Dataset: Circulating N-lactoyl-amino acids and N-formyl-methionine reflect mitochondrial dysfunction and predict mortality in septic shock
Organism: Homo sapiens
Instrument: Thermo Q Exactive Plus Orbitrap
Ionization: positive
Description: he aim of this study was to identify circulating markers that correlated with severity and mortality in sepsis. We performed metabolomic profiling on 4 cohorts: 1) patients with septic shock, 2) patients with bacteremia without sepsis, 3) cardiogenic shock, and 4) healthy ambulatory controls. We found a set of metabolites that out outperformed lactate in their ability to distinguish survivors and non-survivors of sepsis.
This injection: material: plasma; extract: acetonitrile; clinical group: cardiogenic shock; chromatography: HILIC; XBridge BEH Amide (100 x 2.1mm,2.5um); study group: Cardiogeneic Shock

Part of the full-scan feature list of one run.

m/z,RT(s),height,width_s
288.087,382,4.9e4,12
146.081,382,4.8e4,19
330.098,382,4.8e4,7
273.048,382,4.3e4,11
263.124,384,5.6e5,10
392.116,384,2.5e5,10
157.074,384,1.7e5,13
395.117,384,1.6e5,10
93.065,384,1.4e5,33
81.045,384,1.2e5,23
153.158,384,7.5e4,22
306.166,384,7.0e4,10
249.119,384,4.5e4,6
194.033,385,4.8e5,9
180.898,385,1.2e5,5
158.916,385,8.2e4,6
82.052,385,6.6e4,15
279.044,385,6.2e4,6
112.087,385,4.5e4,15
171.169,386,8.9e5,25
279.056,386,2.1e5,7
257.062,386,1.8e5,7
204.123,386,1.3e5,22
301.038,386,1.2e5,6
108.056,386,1.2e5,19
349.172,386,9.3e4,5
129.139,386,8.0e4,11
232.129,386,6.9e4,6
145.134,386,6.4e4,12
246.079,386,5.9e4,10
147.113,387,5.2e5,24
124.087,387,3.6e5,23
111.055,387,2.8e5,23
144.102,387,1.9e5,23
184.920,387,1.3e5,9
340.882,387,1.0e5,7
337.153,387,9.5e4,10
191.066,387,8.9e4,11
288.004,387,8.9e4,10
375.098,387,8.3e4,12
323.020,387,8.1e4,6
290.884,387,8.1e4,6
116.107,387,6.6e4,22
349.110,387,5.8e4,6
329.030,387,5.8e4,11
175.119,387,5.6e4,7
98.071,387,5.4e4,19
402.882,387,5.0e4,6
356.913,387,4.7e4,6
332.894,387,4.7e4,6
138.066,387,4.4e4,18
356.856,387,4.3e4,5
122.081,389,4.5e5,15
250.892,389,2.0e5,8
371.186,389,1.0e5,10
137.071,389,9.6e4,19
160.901,389,9.1e4,8
399.127,389,6.9e4,6
334.874,389,4.6e4,6
145.097,390,2.9e5,6
75.055,390,2.8e5,11
286.916,390,8.5e4,7
119.090,390,8.3e4,21
368.002,390,7.2e4,6
372.190,391,8.2e5,11
346.020,391,4.0e5,7
306.852,391,2.5e5,7
246.923,391,2.1e5,5
100.112,391,2.1e5,21
194.118,391,1.9e5,23
375.187,391,1.8e5,6
204.913,391,1.8e5,5
125.071,391,1.4e5,21
365.203,391,1.4e5,7
298.101,391,1.4e5,7
371.223,391,1.0e5,7
91.054,391,8.4e4,22
292.150,391,8.1e4,5
166.916,391,7.1e4,7
478.980,391,6.6e4,4
128.107,391,6.3e4,19
84.044,392,8.7e5,22
298.052,392,5.1e5,10
205.118,392,4.8e5,22
364.171,392,4.3e5,6
132.077,392,4.0e5,18
205.082,392,2.4e5,8
217.082,392,2.3e5,10
435.016,392,2.3e5,7
404.818,392,1.9e5,6
236.089,392,1.9e5,18
286.103,392,1.8e5,9
456.998,392,1.6e5,7
171.076,392,1.4e5,21
213.087,392,1.0e5,6
320.034,392,1.0e5,9
384.832,392,8.0e4,5
497.094,392,6.3e4,6
742.685,392,6.0e4,5
311.124,392,4.8e4,9
199.180,392,4.7e4,18
132.065,393,7.0e5,7
157.061,393,5.9e5,19
382.837,393,5.5e5,7
278.862,393,5.0e5,7
317.056,393,3.6e5,21
158.912,393,3.4e5,7
183.965,393,3.0e5,7
137.983,393,2.9e5,5
398.811,393,2.7e5,5
263.087,393,2.7e5,5
307.113,393,2.4e5,5
257.932,393,2.0e5,5
278.098,393,2.0e5,4
502.786,393,2.0e5,5
135.096,393,1.8e5,19
192.050,393,1.5e5,7
264.884,393,1.5e5,5
144.934,393,1.3e5,7
413.034,393,1.3e5,6
240.906,393,1.3e5,5
518.760,393,1.3e5,5
133.028,393,1.1e5,5
377.881,393,1.1e5,5
144.982,393,1.0e5,11
622.735,393,8.6e4,5
617.780,393,7.4e4,5
497.830,393,6.9e4,5
638.709,393,6.8e4,5
136.062,393,6.6e4,21
414.785,393,6.3e4,5
280.858,393,5.9e4,5
89.035,393,5.7e4,9
309.129,393,5.6e4,6
400.807,393,5.4e4,5
217.107,393,5.0e4,16
130.159,393,4.6e4,17
294.835,393,4.5e4,5
126.066,393,4.4e4,18
195.088,393,4.3e4,19
88.076,395,5.2e5,22
284.870,395,4.4e5,7
180.894,395,3.3e5,9
75.055,395,3.0e5,8
300.844,395,1.7e5,7
363.223,395,1.0e5,7
214.032,395,1.0e5,9
420.792,395,8.4e4,5
182.115,395,7.3e4,5
115.050,395,6.2e4,19
305.044,395,5.9e4,7
174.886,395,4.9e4,5
76.039,395,4.2e4,18
116.071,396,6.7e5,7
143.118,396,4.7e5,10
104.071,396,2.6e5,22
350.155,396,1.4e5,5
322.825,396,1.1e5,7
133.097,396,5.0e4,17
407.213,397,6.6e5,4
204.110,397,3.7e5,4
118.123,397,3.4e5,104
365.174,397,2.2e5,4
180.088,397,1.9e5,5
286.140,397,1.1e5,4
143.081,398,9.1e5,5
88.038,398,4.0e5,8
86.060,398,3.7e5,11
318.087,398,3.4e5,7
74.060,398,2.7e5,26
158.092,398,2.3e5,5
127.050,398,2.0e5,12
73.076,398,1.0e5,19
75.947,399,3.4e5,14
203.102,399,2.0e5,9
73.398,401,4.5e5,6
101.047,401,2.2e5,8
70.065,401,2.0e5,7
95.060,401,1.7e5,14
146.044,402,6.6e5,8
166.026,402,5.4e5,7
175.031,402,4.3e5,5
638.099,402,2.9e5,7
85.076,402,2.8e5,13
73.524,402,2.3e5,8
134.045,402,2.3e5,18
73.273,403,1.0e6,9
83.060,403,7.1e5,9
627.127,403,5.6e5,5
371.075,403,5.2e5,9
349.055,403,4.4e5,5
102.052,403,3.1e5,6
665.075,403,2.9e5,5
328.081,403,2.8e5,7
73.452,403,2.6e5,6
113.071,403,2.1e5,14
82.759,403,2.1e5,7
77.800,403,2.0e5,6
585.189,403,1.4e5,7
293.134,404,7.8e5,8
